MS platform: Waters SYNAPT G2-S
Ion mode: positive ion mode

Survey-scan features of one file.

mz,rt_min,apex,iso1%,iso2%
284.044,19.65,5.8e2,-,-
383.999,19.65,5.2e2,-,-
832.245,19.66,5.2e2,38,-
257.966,19.68,5.4e2,-,-
710.203,19.80,6.3e2,43,-
124.087,19.80,4.8e2,-,-
758.219,19.82,1.1e3,-,-
414.952,19.82,6.0e2,-,-
367.020,19.82,5.2e2,-,-
208.170,19.85,5.5e2,-,-
279.092,20.04,7.9e2,-,-
145.029,20.18,5.4e2,-,-
258.997,20.18,5.1e2,-,-
759.225,20.20,5.7e2,-,-
834.233,20.25,5.3e2,-,-
257.968,20.25,5.1e2,-,-
685.201,20.27,8.9e2,-,-
301.019,20.30,8.2e2,-,-
758.227,20.32,6.3e2,-,-
382.997,20.41,9.3e2,-,-
751.231,20.41,5.3e2,-,-
145.028,20.45,6.1e2,-,-
515.535,20.69,7.0e2,26,-
833.238,20.74,5.6e2,-,-
158.012,20.77,6.2e2,-,-
751.228,20.79,5.7e2,-,-
285.334,20.82,9.1e2,-,-
833.237,21.01,4.9e2,-,-
759.222,21.04,7.5e2,-,-
760.216,21.06,7.1e2,-,-
286.042,21.20,6.0e2,-,-
610.179,21.29,4.9e2,44,-
758.229,21.36,4.9e2,-,-
362.367,21.40,9.0e2,-,-
287.039,21.41,4.8e2,-,-
751.219,21.45,5.0e2,-,-
242.982,21.58,7.7e2,-,-
182.999,21.58,5.1e2,-,-
124.087,21.63,5.9e2,-,-
751.224,21.68,6.4e2,47,-
758.224,21.73,8.3e2,25,-
301.018,21.80,5.6e2,29,-
286.042,21.90,6.1e2,-,-
515.534,21.92,6.3e2,-,-
685.200,22.12,9.0e2,-,-
835.231,22.15,5.5e2,-,-
832.235,22.30,5.9e2,-,-
760.213,22.44,6.1e2,-,-
686.194,22.44,4.8e2,-,-
686.198,22.57,5.7e2,-,-
760.221,22.60,4.9e2,-,-
751.228,22.62,6.7e2,-,-
266.035,22.67,4.9e2,-,-
487.504,22.69,5.3e2,-,-
145.028,22.69,5.1e2,-,-
760.214,22.72,7.3e2,-,-
832.234,22.76,6.5e2,-,-
124.087,22.79,6.0e2,-,-
710.202,22.89,8.5e2,-,-
833.237,22.97,6.6e2,-,-
382.997,23.01,5.1e2,-,-
286.041,23.08,5.0e2,-,-
284.046,23.11,4.8e2,-,-
104.992,23.17,5.1e2,-,-
145.027,23.19,5.3e2,-,-
759.219,23.21,8.7e2,-,-
758.217,23.28,1.2e3,55,-
832.243,23.28,6.3e2,-,-
515.535,23.42,6.8e2,-,-
550.626,23.44,4.8e2,-,-
832.242,23.54,5.0e2,-,-
227.006,23.68,7.8e2,-,-
834.233,23.71,4.9e2,-,-
751.235,23.94,5.7e2,49,-
279.090,23.98,5.5e2,-,-
833.235,24.13,5.4e2,-,-
685.200,24.17,9.3e2,-,-
515.536,24.18,7.0e2,-,-
759.209,24.57,6.6e2,-,-
610.181,24.85,5.4e2,-,-
